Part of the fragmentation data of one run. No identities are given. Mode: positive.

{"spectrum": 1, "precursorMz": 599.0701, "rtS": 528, "moz": [596.394, 596.059, 596.730, 597.059, 117.095, 447.297, 505.339, 597.397, 175.137, 389.251, 133.092, 177.117, 595.730, 313.206, 563.383, 595.332, 421.205, 429.281, 596.333, 363.167, 157.128, 89.066], "intensity": [100, 90, 70, 24, 13, 12, 9, 8, 7, 6, 6, 6, 6, 6, 5, 4, 4, 4, 4, 4, 4, 4]}

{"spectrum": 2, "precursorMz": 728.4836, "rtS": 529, "moz": [728.482, 117.095, 175.136, 389.250, 447.262, 621.386, 679.425, 233.179, 505.330, 389.217, 505.303, 117.059, 186.128, 699.483, 157.108, 563.345, 703.456, 331.211, 699.983, 157.124, 703.796, 313.200], "intensity": [100, 5, 5, 4, 3, 3, 3, 3, 3, 3, 2, 2, 2, 2, 2, 2, 2, 2, 2, 2, 1, 1]}

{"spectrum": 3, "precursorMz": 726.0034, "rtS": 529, "moz": [117.094, 175.137, 447.294, 233.178, 563.343, 505.304, 389.254, 117.058, 621.379, 722.497, 447.261, 186.129, 157.126, 157.109, 389.216, 679.429, 87.049, 99.086, 723.467, 722.996, 680.431, 699.481], "intensity": [100, 74, 44, 42, 42, 41, 40, 36, 35, 35, 35, 35, 31, 30, 29, 28, 27, 26, 24, 23, 22, 21]}

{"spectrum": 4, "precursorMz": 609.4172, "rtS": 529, "moz": [447.294, 389.253, 117.094, 505.337, 175.138, 563.380, 393.212, 331.213, 371.243, 89.064, 133.090, 567.337, 115.079, 469.289, 606.396, 99.084, 448.301, 313.200, 233.179, 186.129, 509.289, 527.339], "intensity": [100, 88, 62, 57, 47, 47, 41, 35, 33, 33, 33, 32, 30, 30, 30, 28, 28, 28, 27, 24, 23, 23]}

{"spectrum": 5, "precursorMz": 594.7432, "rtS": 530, "moz": [389.256, 447.291, 117.094, 591.382, 505.337, 591.720, 331.214, 175.139, 581.351, 418.261, 448.293, 563.373, 115.080, 177.116, 349.187, 592.388, 108.091, 157.128, 99.085, 133.089, 367.210, 313.203], "intensity": [100, 86, 78, 64, 57, 54, 52, 48, 43, 31, 31, 30, 30, 30, 28, 27, 27, 26, 26, 23, 23, 23]}

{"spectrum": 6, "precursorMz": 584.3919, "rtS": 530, "moz": [581.716, 581.381, 582.375, 582.054, 582.873, 389.254, 505.341, 117.096, 447.296, 175.137, 582.715, 313.206, 331.209, 319.139, 435.218, 89.063, 493.271, 115.079, 299.143, 403.235, 157.123, 438.292], "intensity": [100, 69, 51, 45, 23, 18, 12, 11, 11, 10, 9, 7, 7, 5, 5, 5, 5, 5, 4, 4, 4, 4]}

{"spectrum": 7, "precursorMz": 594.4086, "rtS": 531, "moz": [447.292, 389.248, 117.094, 505.330, 563.372, 331.214, 175.137, 591.388, 233.176, 313.199, 349.189, 581.358, 157.125, 429.287, 89.064, 177.114, 523.305, 448.295, 592.385, 390.249, 115.080, 133.088], "intensity": [100, 77, 70, 54, 42, 37, 36, 35, 32, 31, 30, 27, 27, 25, 24, 24, 24, 23, 22, 22, 22, 20]}

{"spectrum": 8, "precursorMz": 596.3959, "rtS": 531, "moz": [596.393, 389.248, 117.095, 447.295, 505.331, 563.375, 175.137, 313.200, 331.207, 581.351, 407.225, 349.185, 371.237, 99.085, 503.317, 506.337, 233.177, 593.376, 523.311, 418.258, 133.089, 157.125], "intensity": [100, 14, 14, 11, 10, 8, 7, 6, 6, 5, 5, 4, 4, 4, 4, 4, 4, 4, 4, 4, 3, 3]}

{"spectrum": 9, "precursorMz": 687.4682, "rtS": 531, "moz": [117.094, 133.090, 175.137, 684.436, 89.065, 177.118, 99.085, 447.294, 684.111, 389.251, 166.095, 87.049, 684.955, 144.081, 651.427, 115.079, 505.334, 233.178, 609.379, 684.775, 449.271, 629.419], "intensity": [100, 90, 88, 72, 72, 70, 63, 52, 49, 48, 48, 44, 42, 41, 40, 39, 38, 37, 37, 37, 36, 36]}

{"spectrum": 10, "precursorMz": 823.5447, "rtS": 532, "moz": [823.541, 117.095, 175.137, 157.125, 186.128, 447.297, 637.378, 505.336, 389.254, 695.420, 157.107, 753.462, 811.497, 99.084, 579.337, 103.043, 521.293, 233.176, 821.071, 347.172, 115.081, 87.049], "intensity": [100, 7, 5, 5, 5, 4, 4, 4, 4, 4, 3, 3, 3, 3, 3, 3, 3, 2, 2, 2, 2, 2]}

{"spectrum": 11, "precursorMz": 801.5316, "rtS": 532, "moz": [801.529, 117.095, 175.138, 389.253, 447.294, 157.127, 651.394, 593.350, 186.128, 505.333, 709.437, 419.228, 233.179, 767.480, 157.107, 535.312, 99.085, 103.042, 361.188, 115.080, 563.380, 621.422], "intensity": [100, 7, 5, 4, 4, 3, 3, 3, 3, 3, 3, 3, 3, 3, 2, 2, 2, 2, 2, 2, 2, 2]}

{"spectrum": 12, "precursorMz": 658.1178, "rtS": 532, "moz": [117.094, 655.095, 133.089, 654.760, 115.080, 655.429, 175.136, 447.294, 371.245, 89.063, 157.125, 389.252, 505.340, 331.209, 391.234, 87.048, 639.397, 623.400, 563.376, 377.220, 233.177, 99.084], "intensity": [100, 94, 73, 55, 51, 49, 48, 43, 40, 40, 39, 39, 31, 29, 26, 25, 23, 23, 23, 23, 23, 21]}

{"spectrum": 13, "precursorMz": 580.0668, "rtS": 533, "moz": [447.293, 389.254, 117.095, 175.138, 563.377, 505.333, 363.201, 115.080, 537.322, 87.049, 454.281, 157.125, 331.212, 483.307, 313.198, 396.240, 448.298, 577.366, 371.239, 577.049, 425.264, 479.287], "intensity": [100, 86, 81, 68, 55, 55, 52, 46, 46, 43, 43, 42, 42, 41, 38, 29, 29, 28, 27, 27, 26, 26]}

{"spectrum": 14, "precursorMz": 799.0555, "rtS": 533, "moz": [175.138, 117.095, 796.524, 447.296, 389.253, 795.538, 593.353, 157.108, 767.477, 157.124, 505.334, 796.854, 651.393, 186.128, 233.179, 477.269, 709.435, 535.309, 115.079, 103.043, 419.230, 796.188], "intensity": [100, 85, 67, 52, 51, 49, 46, 45, 44, 43, 43, 42, 42, 41, 40, 39, 38, 38, 33, 33, 32, 30]}

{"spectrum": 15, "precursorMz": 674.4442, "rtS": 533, "moz": [674.444, 670.962, 671.461, 671.963, 175.137, 117.095, 133.091, 670.459, 144.081, 89.064, 447.296, 177.116, 505.335, 389.251, 115.080, 672.421, 672.739, 166.095, 157.125, 535.343, 99.085, 593.391], "intensity": [100, 97, 60, 17, 10, 10, 10, 10, 8, 7, 7, 7, 7, 7, 6, 6, 6, 6, 5, 5, 4, 4]}

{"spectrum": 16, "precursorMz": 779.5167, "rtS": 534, "moz": [779.515, 447.295, 117.095, 175.137, 389.252, 186.128, 665.409, 505.334, 723.451, 433.243, 491.282, 607.366, 563.377, 233.179, 549.328, 375.200, 157.107, 157.127, 103.043, 115.079, 313.201, 331.209], "intensity": [100, 5, 5, 5, 4, 4, 3, 3, 3, 3, 3, 3, 3, 3, 2, 2, 2, 2, 2, 2, 2, 2]}

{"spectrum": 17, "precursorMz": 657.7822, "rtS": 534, "moz": [117.095, 175.137, 655.428, 654.759, 389.252, 133.089, 233.179, 447.292, 115.080, 655.094, 157.127, 505.335, 654.423, 563.370, 463.285, 637.409, 99.085, 89.065, 349.182, 623.397, 419.267, 144.082], "intensity": [100, 82, 72, 66, 63, 61, 51, 51, 50, 50, 49, 39, 38, 37, 33, 32, 31, 28, 26, 25, 24, 24]}

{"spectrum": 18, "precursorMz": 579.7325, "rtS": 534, "moz": [389.254, 447.293, 117.094, 505.331, 87.048, 175.135, 133.089, 576.378, 421.248, 479.283, 563.377, 537.330, 233.177, 576.711, 177.116, 448.295, 331.211, 363.200, 577.381, 115.078, 255.160, 299.138], "intensity": [100, 98, 85, 63, 58, 51, 50, 48, 43, 42, 41, 36, 36, 34, 32, 31, 30, 30, 29, 28, 27, 27]}

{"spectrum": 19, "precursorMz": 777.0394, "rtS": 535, "moz": [117.095, 175.136, 447.295, 233.178, 99.084, 433.240, 157.126, 563.376, 723.452, 549.325, 186.129, 157.107, 389.252, 607.369, 665.413, 505.335, 375.202, 773.516, 103.042, 491.287, 108.090, 115.081], "intensity": [100, 69, 50, 48, 44, 42, 41, 40, 38, 37, 35, 30, 30, 28, 27, 26, 25, 23, 23, 22, 19, 19]}

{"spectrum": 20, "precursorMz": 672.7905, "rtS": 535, "moz": [670.458, 670.961, 669.448, 669.952, 117.095, 133.089, 389.251, 175.136, 505.336, 563.378, 447.296, 157.127, 525.282, 641.378, 583.331, 669.781, 621.413, 87.046, 313.194, 157.107, 448.297, 331.206], "intensity": [100, 71, 21, 12, 10, 9, 8, 8, 7, 5, 5, 4, 4, 4, 4, 3, 3, 3, 3, 3, 3, 3]}

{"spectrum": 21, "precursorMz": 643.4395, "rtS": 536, "moz": [117.095, 640.415, 640.080, 640.753, 447.295, 115.078, 133.089, 99.083, 89.064, 505.338, 233.177, 389.250, 87.048, 175.134, 144.082, 593.385, 621.420, 331.213, 641.425, 177.116, 433.271, 448.300], "intensity": [100, 99, 81, 65, 61, 60, 59, 56, 56, 49, 48, 46, 45, 44, 42, 41, 39, 36, 34, 34, 34, 33]}

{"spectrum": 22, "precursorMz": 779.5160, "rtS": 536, "moz": [779.516, 175.137, 117.095, 447.295, 389.250, 505.335, 186.129, 563.377, 233.179, 665.412, 157.126, 99.084, 103.043, 115.080, 491.283, 549.327, 331.210, 607.366, 723.451, 87.048, 157.109, 433.239], "intensity": [100, 6, 6, 4, 4, 4, 3, 3, 3, 3, 3, 3, 3, 2, 2, 2, 2, 2, 2, 2, 2, 2]}

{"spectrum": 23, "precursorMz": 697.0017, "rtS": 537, "moz": [117.095, 447.295, 505.338, 389.255, 175.138, 563.378, 233.178, 621.419, 679.461, 186.129, 157.128, 331.212, 115.080, 99.085, 506.341, 313.202, 448.299, 157.107, 371.242, 693.789, 622.422, 87.048], "intensity": [100, 99, 87, 84, 78, 74, 61, 59, 46, 43, 41, 39, 31, 28, 28, 28, 24, 22, 21, 21, 19, 18]}

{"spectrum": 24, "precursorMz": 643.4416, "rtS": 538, "moz": [117.095, 447.295, 505.339, 389.251, 175.137, 133.090, 611.369, 177.115, 563.376, 233.177, 640.419, 491.312, 87.049, 553.320, 621.421, 549.353, 437.236, 115.078, 157.125, 313.207, 640.085, 641.440], "intensity": [100, 82, 57, 51, 45, 39, 38, 33, 32, 32, 30, 30, 29, 29, 27, 27, 25, 25, 24, 23, 22, 22]}

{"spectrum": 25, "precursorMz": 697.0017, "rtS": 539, "moz": [117.095, 447.295, 389.254, 693.791, 505.336, 175.137, 563.377, 693.456, 233.179, 694.129, 621.424, 679.462, 186.129, 157.125, 694.462, 157.108, 99.085, 331.210, 313.203, 448.295, 506.336, 115.079], "intensity": [100, 94, 74, 71, 71, 67, 52, 46, 42, 41, 39, 37, 29, 26, 26, 25, 25, 24, 23, 20, 19, 18]}

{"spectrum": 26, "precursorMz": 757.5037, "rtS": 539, "moz": [757.503, 117.095, 175.137, 447.296, 389.253, 737.468, 447.265, 233.177, 505.337, 621.385, 563.373, 389.218, 679.427, 186.126, 157.125, 157.107, 117.058, 505.304, 728.493, 99.084, 115.080, 313.199], "intensity": [100, 7, 5, 5, 4, 4, 4, 3, 3, 3, 3, 3, 3, 3, 3, 3, 3, 2, 2, 2, 2, 2]}

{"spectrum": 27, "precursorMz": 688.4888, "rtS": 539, "moz": [175.136, 117.096, 389.254, 505.335, 447.293, 233.179, 563.379, 115.080, 679.461, 621.423, 157.128, 99.085, 133.091, 331.213, 313.200, 255.162, 89.063, 87.049, 506.341, 685.462, 291.222, 371.243], "intensity": [100, 86, 75, 70, 66, 66, 63, 52, 48, 47, 40, 35, 34, 32, 28, 28, 27, 26, 24, 22, 20, 19]}

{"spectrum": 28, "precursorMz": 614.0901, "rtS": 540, "moz": [611.392, 117.095, 505.335, 389.253, 611.891, 447.294, 175.137, 563.376, 612.393, 133.089, 610.730, 233.179, 115.080, 89.064, 581.354, 313.203, 349.186, 99.084, 87.049, 177.117, 476.298, 433.278], "intensity": [100, 77, 67, 65, 63, 53, 49, 42, 42, 37, 35, 32, 30, 29, 29, 28, 27, 25, 24, 23, 23, 22]}

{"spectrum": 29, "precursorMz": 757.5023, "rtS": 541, "moz": [757.503, 117.095, 175.136, 505.334, 389.252, 447.292, 233.177, 186.128, 157.125, 621.389, 99.085, 563.338, 737.473, 563.376, 447.261, 157.108, 679.421, 115.079, 331.208, 117.058, 313.202, 728.500], "intensity": [100, 9, 6, 5, 5, 5, 5, 4, 4, 4, 3, 3, 3, 3, 3, 3, 3, 3, 2, 2, 2, 2]}

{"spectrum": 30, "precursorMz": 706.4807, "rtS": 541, "moz": [117.096, 133.090, 175.136, 703.459, 89.064, 447.295, 670.455, 99.085, 703.792, 177.117, 703.117, 144.081, 670.955, 115.079, 363.199, 166.094, 233.180, 704.122, 349.186, 653.410, 667.421, 639.395], "intensity": [100, 82, 76, 58, 50, 48, 47, 45, 41, 41, 37, 33, 32, 32, 32, 31, 31, 29, 29, 27, 27, 26]}

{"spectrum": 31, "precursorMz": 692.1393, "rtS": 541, "moz": [117.094, 175.136, 447.294, 505.334, 689.451, 389.254, 133.090, 689.121, 115.079, 688.781, 563.380, 99.084, 157.126, 233.179, 177.114, 621.413, 391.234, 313.199, 679.460, 503.318, 144.081, 681.440], "intensity": [100, 92, 85, 66, 63, 61, 61, 57, 55, 52, 49, 46, 41, 38, 32, 30, 29, 28, 28, 25, 25, 24]}

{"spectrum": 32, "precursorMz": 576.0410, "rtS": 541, "moz": [576.040, 505.332, 389.252, 117.096, 447.295, 574.387, 87.048, 175.136, 371.244, 487.320, 506.341, 463.244, 99.085, 103.042, 537.329, 313.202, 417.249, 563.377, 157.128, 446.275, 157.108, 331.200], "intensity": [100, 11, 10, 10, 10, 7, 6, 5, 5, 4, 4, 4, 4, 3, 3, 3, 3, 3, 3, 3, 3, 3]}

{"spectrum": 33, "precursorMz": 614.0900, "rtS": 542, "moz": [447.293, 389.249, 611.392, 505.333, 117.095, 611.891, 175.136, 349.184, 563.376, 581.356, 115.079, 133.089, 465.264, 331.210, 233.177, 612.395, 313.201, 611.062, 371.242, 177.116, 523.310, 99.084], "intensity": [100, 94, 90, 82, 78, 67, 53, 43, 41, 39, 39, 36, 36, 35, 35, 33, 32, 30, 29, 28, 28, 27]}

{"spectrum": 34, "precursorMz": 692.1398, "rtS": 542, "moz": [117.095, 175.136, 447.294, 389.252, 115.079, 505.338, 688.783, 99.084, 621.423, 689.114, 133.089, 689.445, 233.180, 157.127, 563.376, 89.063, 679.460, 313.199, 177.115, 144.080, 405.245, 87.048], "intensity": [100, 78, 63, 58, 57, 55, 52, 52, 47, 46, 44, 44, 38, 38, 34, 33, 33, 32, 30, 28, 24, 23]}

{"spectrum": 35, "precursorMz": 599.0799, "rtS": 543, "moz": [117.095, 389.252, 447.294, 175.138, 505.339, 133.089, 596.392, 563.380, 596.054, 87.048, 313.202, 595.364, 305.158, 157.127, 233.175, 331.210, 363.201, 448.298, 479.281, 89.064, 367.223, 595.885], "intensity": [100, 84, 83, 69, 67, 55, 53, 52, 51, 45, 43, 40, 36, 35, 35, 34, 31, 30, 29, 29, 28, 26]}

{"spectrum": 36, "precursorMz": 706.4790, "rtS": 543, "moz": [706.471, 117.095, 175.137, 133.090, 447.291, 99.084, 157.127, 703.457, 389.254, 703.123, 87.049, 505.332, 177.117, 89.064, 233.177, 419.261, 703.784, 144.082, 648.772, 115.079, 563.378, 699.428], "intensity": [100, 100, 72, 51, 49, 42, 41, 41, 40, 38, 32, 29, 29, 27, 27, 26, 24, 23, 23, 23, 22, 22]}

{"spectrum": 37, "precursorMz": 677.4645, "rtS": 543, "moz": [117.095, 674.443, 133.090, 99.085, 175.136, 89.064, 674.781, 674.112, 144.082, 177.116, 115.079, 157.125, 349.186, 637.412, 233.180, 389.254, 675.119, 391.232, 521.331, 463.291, 563.374, 377.215], "intensity": [100, 88, 72, 56, 55, 54, 50, 47, 46, 45, 38, 37, 32, 31, 31, 28, 28, 27, 26, 25, 24, 24]}

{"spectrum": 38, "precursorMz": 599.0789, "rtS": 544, "moz": [447.293, 117.095, 389.255, 175.136, 505.338, 563.378, 596.388, 313.202, 421.242, 595.366, 133.090, 596.061, 331.212, 305.159, 363.201, 425.266, 448.297, 157.127, 537.325, 233.178, 371.243, 186.127], "intensity": [100, 94, 82, 77, 67, 58, 47, 46, 40, 38, 37, 37, 35, 33, 33, 32, 31, 31, 30, 29, 28, 27]}

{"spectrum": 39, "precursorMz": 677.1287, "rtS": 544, "moz": [117.094, 674.440, 674.106, 175.137, 89.065, 133.089, 674.777, 87.048, 177.116, 673.769, 144.081, 623.395, 157.125, 447.292, 99.084, 579.372, 505.333, 233.179, 535.349, 477.309, 389.248, 563.378], "intensity": [100, 76, 73, 69, 62, 60, 53, 53, 51, 47, 40, 38, 32, 32, 32, 31, 30, 29, 28, 28, 27, 26]}

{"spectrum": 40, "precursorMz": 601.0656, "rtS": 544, "moz": [601.065, 389.253, 117.095, 447.296, 505.336, 563.375, 133.090, 313.205, 175.136, 595.368, 331.212, 233.179, 99.085, 421.242, 363.202, 115.079, 305.159, 537.323, 396.242, 89.064, 454.284, 157.125], "intensity": [100, 15, 12, 9, 8, 8, 8, 7, 7, 6, 5, 5, 4, 4, 4, 4, 4, 4, 4, 4, 3, 3]}

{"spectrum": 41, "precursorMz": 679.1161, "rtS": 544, "moz": [679.114, 117.094, 133.090, 677.413, 676.426, 447.285, 175.136, 349.189, 177.116, 87.047, 393.209, 677.084, 389.252, 89.064, 99.085, 157.125, 391.230, 505.332, 563.372, 676.758, 637.408, 667.419], "intensity": [100, 9, 9, 7, 6, 5, 5, 5, 5, 5, 5, 5, 4, 4, 4, 4, 4, 4, 4, 4, 4, 4]}

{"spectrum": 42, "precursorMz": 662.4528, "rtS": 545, "moz": [659.769, 659.433, 660.101, 117.095, 133.091, 660.438, 177.117, 89.064, 175.136, 157.126, 447.291, 99.084, 389.250, 87.048, 637.411, 653.409, 419.261, 115.079, 463.290, 659.090, 391.233, 108.090], "intensity": [100, 87, 57, 53, 47, 36, 31, 30, 30, 22, 20, 20, 20, 20, 19, 17, 17, 16, 16, 16, 16, 16]}

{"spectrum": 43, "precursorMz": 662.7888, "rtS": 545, "moz": [659.765, 117.094, 659.439, 133.090, 175.136, 177.116, 660.099, 389.246, 89.063, 115.079, 99.084, 87.050, 447.291, 505.336, 637.411, 157.125, 651.436, 595.371, 405.249, 660.443, 349.185, 407.224], "intensity": [100, 91, 77, 77, 70, 67, 66, 47, 46, 44, 43, 41, 40, 38, 37, 37, 37, 36, 36, 31, 31, 30]}

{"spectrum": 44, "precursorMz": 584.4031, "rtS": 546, "moz": [389.251, 447.294, 505.337, 301.157, 117.094, 563.371, 299.142, 313.201, 582.866, 582.367, 331.210, 461.295, 175.134, 435.264, 89.064, 377.215, 133.090, 490.314, 319.176, 403.249, 151.089, 233.177], "intensity": [100, 94, 84, 75, 63, 59, 57, 55, 48, 42, 40, 40, 39, 38, 38, 36, 34, 33, 32, 32, 30, 30]}

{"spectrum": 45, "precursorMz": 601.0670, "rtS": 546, "moz": [601.066, 389.253, 447.295, 117.095, 505.334, 175.136, 563.381, 396.242, 115.079, 595.367, 313.198, 305.162, 233.180, 454.286, 331.212, 421.240, 425.264, 380.247, 367.224, 81.037, 157.126, 133.090], "intensity": [100, 11, 10, 9, 7, 6, 6, 5, 4, 4, 4, 4, 4, 3, 3, 3, 3, 3, 3, 3, 3, 3]}

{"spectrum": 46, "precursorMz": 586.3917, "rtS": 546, "moz": [586.390, 301.157, 389.252, 447.295, 505.338, 117.095, 584.374, 563.375, 584.630, 403.252, 313.200, 331.213, 133.089, 233.179, 299.146, 506.342, 99.084, 319.173, 186.126, 490.322, 175.137, 448.297], "intensity": [100, 17, 14, 14, 10, 10, 7, 6, 6, 5, 5, 5, 5, 5, 4, 4, 4, 4, 4, 4, 3, 3]}

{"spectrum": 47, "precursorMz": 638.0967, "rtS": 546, "moz": [635.085, 635.424, 634.753, 117.094, 175.137, 87.049, 389.255, 635.753, 621.425, 505.338, 447.294, 99.084, 331.210, 133.089, 421.209, 563.375, 313.200, 157.127, 363.164, 615.739, 89.066, 636.086], "intensity": [100, 63, 60, 36, 27, 25, 22, 21, 15, 15, 14, 12, 12, 12, 12, 11, 11, 10, 9, 9, 9, 9]}

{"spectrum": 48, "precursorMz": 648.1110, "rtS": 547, "moz": [645.089, 117.095, 645.424, 644.754, 175.136, 133.090, 447.288, 389.252, 115.080, 177.117, 89.064, 463.294, 99.085, 609.381, 419.258, 563.374, 391.233, 505.337, 435.260, 593.381, 645.756, 623.399], "intensity": [100, 81, 70, 62, 58, 57, 38, 38, 36, 36, 35, 34, 32, 30, 30, 28, 26, 26, 24, 24, 23, 22]}

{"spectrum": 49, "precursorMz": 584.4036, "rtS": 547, "moz": [447.294, 389.254, 505.336, 175.136, 582.365, 117.094, 551.338, 563.378, 582.870, 581.039, 301.156, 371.239, 331.212, 581.383, 115.079, 461.291, 319.171, 435.258, 493.304, 380.247, 519.323, 99.085], "intensity": [100, 96, 79, 72, 65, 56, 43, 40, 40, 40, 39, 37, 35, 33, 33, 31, 30, 28, 27, 26, 26, 25]}

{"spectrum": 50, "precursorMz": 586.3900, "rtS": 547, "moz": [586.391, 301.158, 447.294, 389.254, 117.094, 505.334, 313.201, 584.375, 331.212, 299.144, 461.292, 133.089, 551.337, 584.635, 563.382, 583.367, 233.179, 115.079, 377.218, 503.319, 81.035, 490.320], "intensity": [100, 14, 14, 11, 10, 10, 7, 7, 6, 5, 5, 5, 5, 5, 4, 4, 4, 4, 4, 3, 3, 3]}

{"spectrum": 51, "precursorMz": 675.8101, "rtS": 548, "moz": [673.770, 673.437, 674.103, 117.096, 447.296, 175.137, 505.331, 389.252, 133.091, 563.379, 650.097, 655.387, 621.416, 649.765, 233.177, 144.082, 99.085, 539.301, 89.064, 157.126, 597.339, 313.197], "intensity": [100, 92, 82, 46, 38, 32, 30, 29, 25, 25, 21, 20, 20, 19, 16, 16, 15, 14, 14, 14, 13, 13]}

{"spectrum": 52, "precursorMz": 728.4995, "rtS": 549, "moz": [728.499, 117.095, 505.336, 447.294, 389.252, 563.376, 621.420, 175.137, 679.462, 233.179, 157.107, 186.128, 313.201, 157.126, 331.211, 448.300, 506.338, 564.380, 99.085, 371.241, 680.463, 390.256], "intensity": [100, 7, 7, 7, 6, 6, 5, 4, 4, 3, 3, 3, 3, 2, 2, 2, 2, 2, 2, 1, 1, 1]}

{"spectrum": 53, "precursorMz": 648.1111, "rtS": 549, "moz": [117.095, 133.090, 505.333, 389.253, 447.292, 644.758, 563.377, 175.136, 645.089, 645.426, 313.197, 177.117, 87.048, 625.378, 233.177, 115.079, 393.211, 157.126, 498.314, 99.083, 621.418, 186.126], "intensity": [100, 77, 72, 71, 70, 68, 68, 61, 61, 53, 43, 41, 40, 40, 40, 38, 37, 33, 32, 32, 28, 27]}

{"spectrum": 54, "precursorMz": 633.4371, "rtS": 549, "moz": [117.095, 630.414, 630.081, 389.248, 175.137, 133.090, 630.754, 87.048, 631.906, 447.295, 505.334, 563.378, 477.302, 419.263, 375.236, 313.202, 361.224, 621.414, 331.210, 177.118, 391.230, 233.179], "intensity": [100, 91, 83, 60, 60, 57, 57, 45, 44, 41, 34, 33, 32, 29, 29, 28, 28, 27, 27, 26, 26, 26]}

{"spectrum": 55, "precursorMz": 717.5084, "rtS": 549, "moz": [117.095, 175.136, 447.295, 389.255, 505.335, 233.177, 99.085, 563.377, 621.419, 331.213, 679.458, 157.125, 713.806, 714.138, 115.080, 133.089, 87.049, 313.203, 448.298, 186.128, 693.789, 157.111], "intensity": [100, 91, 62, 59, 53, 46, 45, 43, 40, 37, 34, 33, 33, 32, 31, 26, 25, 22, 22, 20, 19, 19]}

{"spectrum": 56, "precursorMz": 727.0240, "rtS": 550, "moz": [447.294, 117.095, 505.335, 389.253, 175.137, 563.375, 621.418, 679.460, 233.178, 186.128, 331.211, 157.107, 99.084, 157.126, 313.201, 115.079, 448.299, 564.380, 371.241, 506.337, 622.423, 429.283], "intensity": [100, 93, 87, 81, 70, 68, 61, 50, 37, 34, 33, 33, 31, 30, 26, 26, 23, 22, 19, 18, 18, 17]}

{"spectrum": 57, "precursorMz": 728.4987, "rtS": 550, "moz": [728.501, 447.295, 389.253, 117.095, 505.336, 563.377, 621.420, 679.462, 175.137, 331.211, 186.127, 233.177, 157.107, 313.202, 157.126, 99.084, 115.079, 564.383, 448.299, 506.336, 680.465, 371.242], "intensity": [100, 8, 6, 6, 5, 5, 5, 4, 3, 3, 3, 3, 2, 2, 2, 2, 2, 2, 2, 2, 2, 2]}

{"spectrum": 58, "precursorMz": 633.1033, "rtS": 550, "moz": [447.292, 505.333, 117.095, 630.416, 175.137, 389.248, 133.090, 563.380, 630.082, 621.426, 331.209, 177.117, 87.048, 99.086, 115.079, 629.744, 233.177, 418.261, 157.126, 477.302, 349.184, 433.278], "intensity": [100, 82, 73, 64, 61, 61, 45, 44, 39, 34, 33, 32, 32, 32, 32, 29, 28, 26, 26, 25, 24, 23]}

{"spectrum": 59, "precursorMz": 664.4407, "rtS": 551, "moz": [664.439, 117.095, 505.338, 447.295, 389.253, 563.377, 621.422, 313.199, 99.083, 331.213, 133.090, 611.362, 462.284, 662.739, 491.307, 157.126, 175.136, 662.404, 448.306, 553.323, 437.236, 549.347], "intensity": [100, 13, 12, 12, 11, 10, 7, 6, 6, 6, 5, 5, 5, 5, 4, 4, 4, 4, 4, 4, 4, 4]}

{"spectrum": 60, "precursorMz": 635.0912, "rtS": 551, "moz": [635.088, 447.293, 389.249, 505.336, 117.095, 175.137, 632.406, 563.375, 621.420, 133.090, 99.085, 418.257, 313.203, 157.127, 233.180, 115.080, 177.117, 349.189, 89.064, 87.049, 371.242, 331.210], "intensity": [100, 12, 11, 9, 9, 8, 7, 6, 5, 5, 5, 4, 4, 4, 3, 3, 3, 3, 3, 3, 3, 3]}

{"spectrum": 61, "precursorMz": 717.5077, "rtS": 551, "moz": [117.095, 713.808, 175.137, 447.295, 389.252, 714.140, 115.079, 505.336, 679.463, 157.126, 563.379, 621.416, 99.084, 714.467, 133.089, 713.474, 233.178, 313.200, 331.210, 89.064, 87.049, 448.300], "intensity": [100, 88, 75, 68, 67, 63, 52, 44, 40, 40, 38, 36, 35, 28, 26, 26, 26, 24, 21, 20, 19, 18]}

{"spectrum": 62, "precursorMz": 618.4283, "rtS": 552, "moz": [615.405, 447.295, 615.740, 117.095, 175.138, 616.076, 389.254, 133.090, 563.376, 505.339, 87.048, 89.064, 233.178, 371.244, 99.085, 607.402, 331.213, 433.275, 405.249, 595.370, 115.079, 616.411], "intensity": [100, 83, 78, 69, 63, 62, 58, 53, 50, 50, 44, 40, 40, 38, 35, 30, 29, 28, 28, 28, 28, 27]}

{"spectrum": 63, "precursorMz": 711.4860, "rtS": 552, "moz": [117.096, 133.090, 708.468, 708.129, 175.137, 157.127, 177.116, 99.085, 115.080, 707.791, 233.177, 87.048, 651.432, 708.800, 593.387, 709.131, 709.475, 391.233, 108.090, 595.370, 89.064, 637.418], "intensity": [100, 98, 92, 83, 80, 80, 79, 70, 53, 53, 49, 48, 43, 40, 37, 37, 37, 36, 36, 35, 35, 35]}

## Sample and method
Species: Mus musculus
Instrument: impact
Sample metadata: time: day 17 post-infection; treatment: Trypanosoma cruzi infection (CL+Luc); method: LC-MS C18 positive ESI, maXis Impact; extract: 50% methanol; material: feces; health: Chagas disease (infected); latitude and longitude as deposited: 32.84 N, 117.26 W; infection phase: post
Accession: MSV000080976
